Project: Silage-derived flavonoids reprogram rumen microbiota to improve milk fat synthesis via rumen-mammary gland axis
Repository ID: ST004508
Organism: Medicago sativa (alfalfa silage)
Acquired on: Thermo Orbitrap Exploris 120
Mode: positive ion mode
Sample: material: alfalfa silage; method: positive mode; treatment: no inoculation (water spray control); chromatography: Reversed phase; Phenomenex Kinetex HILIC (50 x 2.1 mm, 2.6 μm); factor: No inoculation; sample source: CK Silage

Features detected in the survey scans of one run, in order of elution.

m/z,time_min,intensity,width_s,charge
691.1850,3.16,1.4e6,3,-
270.1130,3.16,1.3e6,3,-
383.1468,3.16,4.1e6,3,1
424.2189,3.16,3.2e6,4,1
146.0599,3.16,2.7e6,2,-
669.2027,3.16,2.6e6,3,1
419.1705,3.16,2.1e6,9,1
314.1383,3.16,1.7e6,3,-
397.1766,3.16,1.3e6,3,-
369.1332,3.17,5.1e6,4,1
339.1226,3.17,2.4e6,6,1
327.1438,3.17,2.0e6,4,-
234.2063,3.17,1.8e6,3,-
567.2229,3.18,5.5e6,5,1
549.2122,3.18,5.0e6,4,1
449.1081,3.18,5.0e6,3,1
287.0549,3.18,2.2e6,8,-
271.1289,3.18,2.0e6,3,-
361.1625,3.18,1.9e6,3,1
602.2600,3.18,1.7e6,4,1
111.0200,3.18,1.7e6,66,-
389.1596,3.18,9.4e6,3,1
609.2311,3.18,5.3e6,4,1
350.1963,3.18,2.8e6,3,-
424.2555,3.18,2.6e6,3,-
345.1331,3.18,2.3e6,3,-
286.1648,3.18,1.5e6,3,-
301.0706,3.18,1.3e6,7,-
803.2889,3.18,1.2e6,6,1
829.1823,3.19,5.4e6,5,1
271.1537,3.19,5.0e6,3,1
331.0925,3.19,4.5e6,3,1
632.2613,3.19,2.5e6,3,1
135.1167,3.19,1.5e6,5,-
377.2901,3.19,1.5e6,16,-
345.1448,3.19,1.5e6,3,-
235.1328,3.19,7.6e6,3,1
217.1222,3.19,6.8e6,3,1
306.1911,3.19,6.2e6,3,-
399.2719,3.19,3.8e6,11,-
537.2136,3.19,1.8e6,7,1
193.1223,3.19,1.6e6,4,-
332.2066,3.19,1.5e6,3,-
427.1576,3.20,2.2e6,4,-
219.1742,3.20,2.0e6,4,-
355.2226,3.20,1.8e6,3,-
409.2084,3.20,1.7e6,4,1
577.2048,3.20,1.6e6,5,1
464.3010,3.20,1.6e6,5,-
446.2210,3.20,1.2e6,17,-
637.2258,3.21,2.5e6,5,1
835.3131,3.21,1.6e6,7,1
535.1967,3.21,1.3e6,9,-
320.1604,3.21,1.3e6,3,-
545.1269,3.21,7.9e6,3,1
540.1715,3.21,5.4e6,3,1
799.1718,3.21,4.3e6,6,1
466.2075,3.21,2.9e6,3,-
471.1627,3.21,1.9e6,3,-
378.2486,3.21,1.7e6,10,-
401.2877,3.21,1.6e6,5,-
351.1077,3.21,1.6e6,3,-
255.1202,3.22,6.2e6,3,-
322.2013,3.22,4.7e6,3,1
408.2241,3.22,3.4e6,6,1
365.2534,3.22,2.6e6,5,-
387.2361,3.22,2.3e6,4,-
369.1180,3.22,2.2e6,3,-
665.2812,3.22,2.1e6,7,1
623.1611,3.22,1.6e6,3,-
561.1009,3.22,1.4e6,3,-
453.3439,3.22,1.4e6,3,2
179.1063,3.22,1.3e6,4,-
454.3165,3.23,8.1e6,6,1
348.1838,3.23,4.3e6,5,-
426.2849,3.23,3.8e6,6,1
348.2029,3.23,3.3e6,4,-
366.2137,3.23,3.2e6,4,-
282.1487,3.23,3.1e6,3,-
299.1832,3.23,2.6e6,6,-
400.2696,3.23,2.3e6,5,1
266.1072,3.23,2.2e6,3,-
218.1385,3.23,2.2e6,3,-
178.0829,3.23,1.9e6,3,-
606.3175,3.23,1.4e6,3,1
325.1068,3.23,1.3e6,5,-
414.2851,3.23,3.9e6,6,1
397.2567,3.23,3.1e6,14,-
343.1175,3.23,3.1e6,3,1
245.1382,3.23,3.0e6,3,-
323.1382,3.23,2.3e6,3,1
303.2316,3.23,2.2e6,20,1
259.0163,3.23,2.1e6,3,-
217.9897,3.23,1.5e6,3,-
392.2288,3.23,1.5e6,6,-
275.1853,3.23,1.4e6,5,-
362.2185,3.23,1.4e6,3,-
373.1648,3.24,1.9e6,3,1
615.1326,3.25,8.9e6,3,1
232.1364,3.25,7.3e6,3,1
833.2991,3.25,5.9e6,5,1
233.1206,3.25,5.8e6,3,1
462.2863,3.25,5.5e6,5,1
417.1545,3.25,5.2e6,7,1
351.2027,3.25,3.6e6,3,1
271.0600,3.25,3.4e6,3,1
583.2178,3.25,3.0e6,4,1
272.1289,3.25,2.0e6,3,-
565.2074,3.25,1.6e6,5,1
352.1216,3.25,1.4e6,6,-
376.2482,3.25,1.3e6,5,-
314.1386,3.25,8.2e6,3,1
371.1488,3.25,4.5e6,4,1
411.1914,3.25,2.5e6,3,1
594.3675,3.25,1.8e6,3,1
360.2024,3.25,1.3e6,6,-
310.1646,3.26,3.5e6,3,-
605.1997,3.26,2.7e6,3,1
281.1359,3.26,1.9e6,4,-
365.1815,3.26,1.4e6,2,-
623.1891,3.26,1.4e6,3,-
357.1332,3.27,7.6e6,3,1
265.1044,3.27,2.3e6,3,-
219.1014,3.27,4.0e6,3,1
440.3007,3.27,2.3e6,5,1
536.2643,3.27,1.8e6,3,1
533.3587,3.27,1.6e6,8,1
561.1222,3.27,1.5e6,3,-
469.1478,3.27,1.5e6,3,-
278.1609,3.27,1.2e6,2,-
341.1937,3.28,3.8e6,4,-
446.2757,3.28,2.3e6,11,1
283.1902,3.28,1.9e6,5,-
319.1285,3.28,1.6e6,3,-
87.0915,3.28,1.5e6,5,-
237.1096,3.28,1.4e6,3,-
381.1810,3.28,1.4e6,2,-
383.2040,3.29,8.3e6,10,1
663.2664,3.29,7.2e6,5,1
316.0895,3.29,3.7e6,3,-
380.2292,3.29,3.6e6,3,1
395.2405,3.29,1.9e6,11,-
519.2021,3.29,1.6e6,3,1
252.1225,3.29,1.4e6,3,-
280.1537,3.29,1.3e6,3,-
269.1150,3.29,1.3e6,3,-
548.2644,3.29,1.3e6,3,-
263.1255,3.29,1.3e6,4,-
354.1910,3.29,8.2e6,3,1
376.1729,3.29,4.1e6,3,1
271.1304,3.29,3.9e6,3,-
161.1323,3.29,2.5e6,3,-
992.4145,3.29,2.2e6,3,1
95.0853,3.29,1.3e6,4,-
269.1357,3.30,5.8e6,3,-
229.1432,3.30,2.6e6,3,-
769.1611,3.30,1.8e6,5,1
328.2482,3.30,1.8e6,10,-
359.1961,3.30,1.8e6,4,-
137.0959,3.30,1.6e6,7,-
227.1276,3.31,8.2e6,3,1
355.1538,3.31,5.4e6,3,1
428.3006,3.31,4.3e6,6,1
245.1382,3.31,3.3e6,3,-
456.3323,3.31,2.9e6,5,1
325.1430,3.31,2.0e6,3,-
344.2073,3.31,1.8e6,3,-
593.1866,3.31,1.7e6,3,1
358.2376,3.31,1.3e6,9,-
397.1468,3.31,1.0e7,4,1
283.0941,3.31,5.5e6,3,1
301.1180,3.31,5.1e6,3,1
392.1917,3.31,4.8e6,3,1
285.1673,3.31,4.3e6,3,-
303.0498,3.31,4.0e6,4,1
209.1171,3.31,3.7e6,3,-
313.1621,3.31,3.3e6,5,1
191.1065,3.31,2.3e6,4,-
262.1649,3.31,2.3e6,3,-
413.1208,3.31,2.2e6,4,-
333.1444,3.31,2.1e6,3,-
355.1275,3.31,1.9e6,3,-
309.1673,3.31,1.4e6,19,-
207.1378,3.32,6.2e6,4,1
85.0759,3.32,6.2e6,2,-
397.1623,3.32,4.5e6,3,1
342.2273,3.32,1.8e6,7,-
413.1364,3.32,1.4e6,3,-
348.2168,3.33,2.1e6,3,-
103.0864,3.33,1.9e6,2,-
388.2691,3.33,1.5e6,8,-
590.3226,3.33,1.5e6,3,1
293.1721,3.33,3.5e6,4,-
647.2693,3.33,1.8e6,9,1
287.1028,3.33,1.6e6,3,-
327.1584,3.33,1.5e6,4,-
416.3009,3.33,1.4e6,5,-
509.1442,3.34,6.3e6,3,1
630.2811,3.34,3.2e6,3,1
829.1819,3.34,2.0e6,5,1
